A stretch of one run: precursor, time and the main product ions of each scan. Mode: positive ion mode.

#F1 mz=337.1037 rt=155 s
MZ,height
107.084,13
109.024,47
121.039,33
139.071,39
150.063,44
153.016,43
161.129,38
163.045,33
164.106,35
199.110,28
207.139,30
242.026,54
247.133,45
249.114,24
276.194,30
317.225,21
319.124,49
319.159,26
327.203,30
333.793,24
335.160,48
335.204,28
335.317,20
337.103,1000

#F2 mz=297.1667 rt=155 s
MZ,height
97.099,76
101.063,99
105.034,78
108.050,52
109.103,78
115.039,81
123.048,61
123.119,104
135.044,68
153.094,106
165.081,72
177.095,83
177.171,92
181.083,133
187.075,70
188.105,80
191.114,61
196.177,76
207.073,63
209.118,55
211.087,52
216.099,82
225.102,75
239.084,67
239.129,55
248.044,99
255.130,68
257.248,140
277.123,104
278.124,65
278.226,80
279.168,68
281.064,63
295.105,78
295.133,106
297.169,1000

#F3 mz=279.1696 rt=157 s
MZ,height
86.095,376
89.933,123
110.030,344
120.082,1000
132.098,299
152.107,273
163.068,162
165.053,422
166.090,442
187.094,357
200.967,156
211.069,383
221.083,305
221.194,389
227.112,221
235.112,247
236.136,402
243.063,253
260.025,169
261.165,273
263.241,422
277.127,312
277.144,279

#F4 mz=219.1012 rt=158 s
MZ,height
129.074,76
131.082,44
157.068,214
159.071,70
162.076,25
169.068,51
174.102,69
175.069,117
186.065,65
189.089,157
190.097,66
191.061,69
201.089,257
202.086,55
219.099,1000

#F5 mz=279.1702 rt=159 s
MZ,height
86.092,219
87.101,168
107.050,189
120.077,237
137.058,67
149.056,97
165.067,116
172.075,60
176.044,135
187.118,105
193.049,135
199.068,165
199.101,118
200.072,140
204.092,112
210.100,116
211.074,409
211.166,110
212.075,92
219.097,135
225.084,234
233.162,107
234.989,95
236.079,71
238.139,86
240.071,159
250.045,86
257.139,142
261.225,133
262.098,52
273.134,67
277.097,103
277.209,97
279.167,1000

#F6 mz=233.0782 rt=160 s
MZ,height
95.089,171
106.080,144
107.082,195
125.096,158
146.076,223
157.069,192
170.079,192
189.104,240
216.088,120
217.109,185
233.075,1000

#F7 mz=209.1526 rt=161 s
MZ,height
99.043,313
105.038,140
116.006,179
120.048,220
128.076,148
133.099,142
152.071,101
153.093,505
163.075,91
163.114,78
163.154,233
165.068,259
166.081,145
167.084,202
172.952,49
174.125,49
175.088,86
182.040,135
190.091,150
191.133,192
193.082,176
193.119,132
206.973,62
209.151,1000

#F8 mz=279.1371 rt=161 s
MZ,height
90.058,319
105.069,344
109.060,356
125.102,319
150.057,475
163.071,281
167.100,288
191.019,244
194.120,406
199.075,144
203.078,475
211.084,744
215.135,188
216.092,319
224.920,225
225.087,450
225.281,269
233.078,200
235.123,244
237.095,1000
239.145,162
243.125,300
249.140,381
259.112,256
260.157,225
263.128,400
277.090,231

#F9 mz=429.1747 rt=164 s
MZ,height
119.085,193
123.047,223
125.054,231
166.070,229
166.095,198
173.093,135
175.076,176
179.079,182
181.042,130
183.101,176
199.072,190
208.140,162
209.150,118
219.113,138
221.115,402
227.120,174
231.057,151
233.114,146
243.103,141
251.131,1000
252.123,146
257.080,141
259.084,190
267.156,160
269.162,127
279.127,273
328.098,141
343.209,121
385.139,165
387.124,121
411.135,204
412.200,143
427.181,240
427.218,223
427.256,372
427.327,281

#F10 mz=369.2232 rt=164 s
MZ,height
86.102,82
95.083,48
99.046,117
117.056,80
139.077,105
141.088,83
149.090,105
165.079,108
181.050,52
183.060,83
201.124,117
201.992,70
202.129,87
205.046,42
210.147,82
217.104,92
221.122,83
226.102,97
238.994,135
251.160,57
288.011,107
296.171,60
309.158,98
315.194,40
330.118,127
331.124,62
335.177,53
351.135,75
367.119,78
367.178,370
369.224,1000

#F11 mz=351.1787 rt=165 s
MZ,height
87.040,155
111.080,108
129.086,104
160.138,99
175.123,91
177.055,166
181.050,128
183.101,164
184.069,120
185.129,300
192.067,151
198.111,128
207.214,87
231.145,139
238.019,95
238.071,114
249.082,104
249.107,149
250.127,81
262.154,85
274.163,166
293.172,104
295.130,93
297.165,132
298.042,95
300.145,70
305.131,106
307.096,116
314.180,114
327.226,126
332.104,70
334.194,106
334.230,124
349.151,248
349.187,70
351.180,1000

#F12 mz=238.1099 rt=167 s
MZ,height
99.081,159
107.084,175
113.136,155
120.084,496
156.059,155
163.076,359
166.085,419
171.109,123
173.055,150
192.102,1000
193.099,114
213.043,61
219.100,386
220.117,200
220.167,110
221.078,121
228.148,150
238.108,318

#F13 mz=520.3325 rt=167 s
MZ,height
89.057,175
101.057,195
132.102,141
133.083,248
159.082,217
175.099,195
177.109,153
186.063,178
188.123,173
191.109,153
205.080,134
213.051,134
215.142,182
219.070,180
219.099,528
221.139,168
234.181,168
237.105,207
243.203,161
249.114,175
267.117,209
267.161,170
275.103,192
279.120,236
281.120,139
294.118,158
295.080,182
309.173,141
329.134,195
458.077,153
495.153,158
501.099,153
503.303,671
504.291,202
517.286,192
520.338,1000

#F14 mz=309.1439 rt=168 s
MZ,height
93.044,47
122.100,51
127.070,92
139.046,49
140.048,52
147.119,49
152.972,45
157.093,48
159.113,53
163.042,48
167.067,128
175.106,50
184.122,72
187.145,51
197.139,80
205.157,59
239.177,45
244.000,79
244.087,50
251.130,55
252.132,67
261.081,70
269.127,55
273.150,56
275.155,54
285.104,46
290.159,63
290.246,49
291.127,49
291.152,59
292.192,56
293.110,49
293.178,60
307.022,55
307.146,191
309.145,1000

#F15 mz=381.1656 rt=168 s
MZ,height
95.049,47
95.083,91
127.074,74
143.105,63
155.098,52
166.087,73
167.071,133
181.049,50
187.092,59
198.049,50
205.160,51
207.068,85
208.066,68
208.091,55
211.131,48
212.076,61
226.109,50
233.121,100
248.148,81
257.147,64
267.148,68
277.150,47
281.147,67
301.155,57
319.116,59
343.174,55
345.143,124
362.176,57
363.141,48
363.171,73
364.154,132
365.188,71
379.132,92
379.181,68
379.245,50
381.162,1000

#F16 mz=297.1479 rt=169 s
MZ,height
95.083,318
107.050,258
133.064,343
141.072,163
159.115,251
163.152,283
166.071,184
167.038,321
167.110,219
175.123,184
177.088,173
181.047,194
181.065,233
184.126,163
191.088,346
191.144,212
192.995,187
193.118,173
199.076,201
203.086,265
211.086,438
213.080,258
220.082,180
223.076,226
234.119,233
237.097,502
237.159,191
237.223,283
237.974,247
261.117,261
262.133,226
263.163,166
279.134,1000
280.136,343
288.138,286
295.146,269

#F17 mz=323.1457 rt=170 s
MZ,height
99.044,316
105.068,513
111.076,496
114.948,735
123.083,564
125.064,1000
145.040,162
165.108,333
175.123,504
181.043,914
199.059,351
199.114,487
205.081,376
208.001,461
237.030,496
246.056,445
247.228,145
258.183,547
265.054,231
265.136,419
278.175,402
297.158,282
299.126,564
305.151,1000
305.182,461
305.222,367
306.132,376
311.823,248
321.113,470
321.233,308

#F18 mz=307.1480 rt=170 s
MZ,height
111.076,38
129.063,31
155.069,57
167.059,25
176.074,32
181.125,14
203.135,36
207.099,39
220.117,41
227.203,62
231.070,37
235.121,48
239.001,35
241.065,50
243.158,22
249.101,29
251.118,33
255.100,30
259.157,17
261.071,63
261.219,34
265.094,44
270.218,34
273.168,28
289.145,33
290.142,48
291.095,35
305.079,18
305.146,118
305.244,30
307.150,1000

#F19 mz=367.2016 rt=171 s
MZ,height
97.029,82
155.077,66
167.081,78
169.075,76
175.094,50
176.107,104
182.094,78
192.058,53
193.094,84
207.116,68
209.030,62
219.107,45
225.113,51
231.167,61
236.123,106
236.146,164
237.140,51
243.121,74
251.074,48
265.135,53
273.157,61
293.170,45
311.219,74
331.086,45
331.146,68
331.194,57
338.161,55
347.167,56
347.202,66
349.135,45
349.178,163
349.211,66
350.201,52
365.128,336
365.205,163
367.202,1000

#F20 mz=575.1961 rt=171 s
MZ,height
141.084,371
172.062,391
179.111,385
187.101,329
188.070,573
200.071,363
217.153,371
218.000,608
225.074,391
233.084,532
242.118,357
243.134,413
249.118,1000
251.122,790
261.104,790
262.094,377
263.089,336
263.121,748
265.110,496
279.155,357
283.146,930
285.073,363
291.118,720
296.148,573
303.084,419
311.169,357
337.108,315
352.133,315
363.077,308
366.112,475
382.205,363
383.071,322
387.146,433
538.200,308
541.197,343
557.115,343

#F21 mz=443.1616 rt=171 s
MZ,height
109.063,152
137.085,186
148.135,125
164.038,115
181.040,96
181.091,130
183.098,132
189.115,93
195.100,140
201.093,96
225.109,108
233.034,140
233.067,135
237.174,96
241.077,186
247.135,174
253.124,159
254.021,167
261.151,118
281.138,115
291.081,98
319.108,120
321.062,103
328.210,93
331.180,201
343.069,140
353.194,98
353.250,103
366.138,147
367.169,93
369.162,118
377.235,93
411.270,93
426.134,100
441.227,157
443.163,1000

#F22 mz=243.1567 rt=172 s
MZ,height
95.089,480
99.047,61
99.083,288
107.081,293
109.110,247
123.069,263
125.098,1000
126.095,379
139.109,232
143.103,702
149.092,212
163.037,268
165.127,293
167.110,338
181.056,308
183.094,480
185.981,207
189.101,202
190.087,323
197.105,202
203.100,247
207.112,449
207.147,202
208.139,81
209.128,273
209.158,333
225.140,263
227.120,288
233.065,263

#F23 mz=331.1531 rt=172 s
MZ,height
127.114,225
129.038,225
149.060,1000
163.091,225
165.087,225
166.078,189
168.086,219
171.125,222
181.050,261
183.087,301
188.119,281
189.081,225
205.053,202
212.108,185
215.177,212
216.092,192
233.099,288
248.094,185
250.093,245
251.115,192
253.083,447
253.124,219
254.125,265
255.090,258
261.145,205
267.101,328
269.108,248
275.201,205
277.138,411
285.107,232
287.116,311
295.149,205
299.089,314
329.144,225
329.188,268
329.304,222

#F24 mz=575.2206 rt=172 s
MZ,height
109.099,482
111.079,464
139.123,464
163.062,482
167.065,553
181.055,589
243.016,607
249.115,750
256.143,527
257.066,500
257.083,500
279.142,571
280.170,616
285.134,661
287.040,1000
293.154,509
309.142,661
311.074,518
311.176,482
314.148,571
315.085,571
317.101,571
320.175,589
329.138,473
333.174,491
335.144,732
337.124,482
343.067,509
343.121,580
349.082,509
364.256,473
375.114,643
387.154,482
409.058,491
440.128,500
530.229,455

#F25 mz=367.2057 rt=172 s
MZ,height
100.072,66
110.102,82
123.038,56
130.007,70
151.038,83
168.059,45
177.101,59
183.099,57
195.102,41
203.099,60
218.108,52
233.156,91
236.089,40
236.132,458
246.022,73
246.153,70
249.035,49
249.139,63
259.089,39
261.158,54
273.100,73
291.151,53
292.990,89
298.156,45
308.204,50
319.137,59
325.093,61
332.158,61
348.180,47
349.163,144
350.195,54
351.218,68
351.250,42
365.126,367
365.174,281
367.203,1000

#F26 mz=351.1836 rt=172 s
MZ,height
107.085,373
130.115,379
153.055,405
166.096,634
178.069,477
181.044,333
185.083,340
185.112,327
192.069,392
195.157,392
199.127,458
203.095,1000
207.136,438
235.005,347
238.085,340
238.129,274
242.138,301
249.126,360
253.109,373
257.140,307
272.074,412
283.218,320
289.090,340
293.176,340
302.136,314
306.178,353
313.191,373
323.084,327
325.095,294
333.166,353
333.254,274
335.149,471
335.183,451
336.151,294
349.117,320
349.157,529

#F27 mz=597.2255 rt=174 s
MZ,height
119.049,257
147.042,214
167.068,357
168.069,279
172.049,263
181.051,893
182.057,295
208.097,234
233.077,292
233.122,383
234.085,325
249.121,549
251.090,308
263.088,565
267.124,299
267.165,1000
285.138,263
297.167,230
307.150,218
317.054,218
334.177,234
337.105,266
341.186,318
342.104,214
353.196,276
355.178,230
373.146,224
382.151,253
417.145,526
421.192,532
435.153,289
435.180,322
436.161,438
437.195,334
511.178,214
520.221,409

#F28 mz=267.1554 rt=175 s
MZ,height
91.052,6
99.041,15
103.072,10
133.088,6
157.065,14
159.082,13
160.096,7
161.057,10
171.046,6
173.058,7
175.044,6
185.061,7
186.077,10
187.073,14
187.148,6
188.082,10
189.084,22
191.065,8
197.097,6
201.054,8
203.077,9
204.080,8
206.124,6
207.104,8
216.083,10
219.105,12
222.128,8
227.010,6
231.113,12
235.095,6
237.097,11
237.118,8
249.049,6
249.111,451
250.113,101
267.155,1000

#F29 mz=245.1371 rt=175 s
MZ,height
97.103,111
121.041,120
125.100,228
133.104,76
167.109,111
171.045,67
172.106,78
172.120,87
189.106,71
191.103,92
209.092,86
209.123,22
209.146,59
211.127,71
222.063,90
226.153,90
227.074,63
227.118,84
227.143,71
229.126,87
245.140,1000

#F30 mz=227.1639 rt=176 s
MZ,height
81.075,79
95.089,64
99.079,141
107.085,56
109.101,185
112.992,78
113.052,38
121.102,111
123.064,60
123.081,125
123.121,57
125.097,176
127.073,53
127.112,479
128.118,135
133.107,145
137.099,58
145.106,43
149.098,97
149.132,180
151.113,378
153.087,57
163.114,58
163.153,40
167.144,132
169.122,241
171.140,42
173.133,182
174.141,81
184.939,74
191.143,202
192.144,56
209.154,1000
210.157,158
210.197,52
227.166,531

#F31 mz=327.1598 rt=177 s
MZ,height
122.042,105
125.057,156
135.125,141
137.065,483
138.067,112
163.078,342
164.085,226
167.071,158
176.066,99
183.100,101
189.129,105
193.128,112
208.178,129
217.089,118
221.062,150
227.072,171
231.154,135
237.100,124
250.149,150
263.114,129
267.166,148
275.157,133
275.201,234
286.251,110
286.286,99
292.122,118
295.158,131
296.144,198
299.274,160
307.199,127
308.105,167
310.072,127
320.186,105
325.169,314
325.202,329
327.162,1000

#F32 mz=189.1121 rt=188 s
MZ,height
97.100,303
105.029,32
125.094,251
143.105,21
171.108,149
172.101,68
183.007,68
189.114,1000

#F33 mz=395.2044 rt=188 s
MZ,height
90.021,83
95.051,75
128.067,64
151.042,92
156.079,82
167.075,82
175.075,125
181.118,65
183.073,78
184.076,75
193.123,70
196.074,92
197.079,69
209.064,83
211.096,65
223.130,66
238.129,61
239.143,70
241.079,70
241.161,71
255.118,71
261.169,73
277.107,75
293.140,69
309.171,71
329.166,65
336.180,68
374.063,70
375.225,69
375.259,65
377.168,97
378.269,64
379.219,118
393.192,115
393.223,82
395.204,1000

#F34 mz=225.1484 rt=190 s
MZ,height
99.077,157
109.098,195
111.082,125
123.116,200
127.076,189
130.124,67
137.096,323
149.097,128
163.114,184
173.099,141
173.130,48
177.981,104
179.073,152
180.109,45
183.131,165
190.127,173
207.136,949
208.142,104
209.117,157
209.150,179
225.151,1000

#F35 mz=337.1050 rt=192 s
MZ,height
97.103,94
101.023,55
145.086,70
164.075,68
169.076,44
174.093,38
181.123,59
189.122,43
219.092,44
223.098,14
231.054,60
239.087,58
245.084,50
247.131,73
249.144,44
255.147,89
256.179,43
263.123,43
282.098,48
284.160,55
289.132,25
291.153,48
317.131,100
318.179,66
323.016,64
328.015,47
335.189,694
337.108,1000

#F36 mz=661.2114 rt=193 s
MZ,height
86.098,111
123.076,118
137.060,186
149.061,95
151.037,203
172.130,105
177.054,121
181.047,1000
184.062,121
191.039,101
192.794,106
209.070,186
221.060,113
241.105,128
271.093,91
275.069,118
283.078,148
283.117,121
312.131,105
319.113,156
325.210,133
331.127,116
332.123,95
335.179,156
337.113,133
342.133,128
343.099,141
349.205,236
351.215,206
377.211,106
393.184,186
402.106,96
402.177,105
416.969,108
482.164,103
497.175,189

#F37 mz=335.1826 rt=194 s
MZ,height
125.102,43
133.902,16
145.082,26
151.068,26
171.114,42
177.092,32
189.134,35
191.145,38
209.131,34
217.113,36
231.066,30
233.174,43
237.126,31
237.216,27
238.146,19
240.144,27
249.141,37
253.161,45
257.086,24
263.091,39
283.196,23
285.103,16
288.206,48
317.145,47
317.170,33
318.196,69
333.132,23
333.168,72
333.217,60
335.181,1000

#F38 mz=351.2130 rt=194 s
MZ,height
139.110,161
151.042,80
151.113,102
167.069,72
167.131,95
177.130,136
183.102,100
185.097,95
209.122,87
217.118,93
218.070,161
231.120,102
232.145,78
233.161,110
243.131,74
251.123,104
254.086,72
259.134,85
260.203,89
269.193,95
273.118,108
273.193,76
286.167,98
287.061,144
287.165,62
290.145,123
292.065,100
293.130,72
293.173,64
332.190,72
333.187,106
334.136,83
334.208,66
335.216,221
349.190,197
351.208,1000

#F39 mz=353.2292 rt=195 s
MZ,height
109.065,21
142.094,25
145.094,29
155.115,24
157.097,25
167.076,22
169.055,26
171.066,20
181.051,24
185.079,28
189.093,21
193.118,14
198.075,20
204.070,25
217.112,26
219.072,33
223.095,22
223.132,17
237.105,18
251.158,17
289.168,13
290.179,16
295.037,16
313.068,23
315.198,20
317.172,21
329.053,16
331.131,15
333.184,16
333.213,37
334.210,33
335.217,62
351.136,35
351.181,109
351.208,78
353.227,1000

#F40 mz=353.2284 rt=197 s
MZ,height
123.042,87
190.087,87
215.062,42
215.770,34
217.082,146
219.104,109
237.104,250
247.091,123
261.130,125
264.076,51
265.182,93
267.121,141
275.154,135
287.188,113
291.107,129
292.227,67
293.170,81
297.185,63
310.141,42
313.053,71
327.070,137
333.202,97
335.119,129
336.228,115
337.162,151
337.196,89
337.215,85
346.272,65
351.181,442
351.218,574
353.224,1000

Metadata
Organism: Homo sapiens
MS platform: maXis
Preparation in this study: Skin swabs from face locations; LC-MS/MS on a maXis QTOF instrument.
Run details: material: facial skin swab; time: day 1, 8 hours after first use; treatment: Colgate facial cleanser
Project: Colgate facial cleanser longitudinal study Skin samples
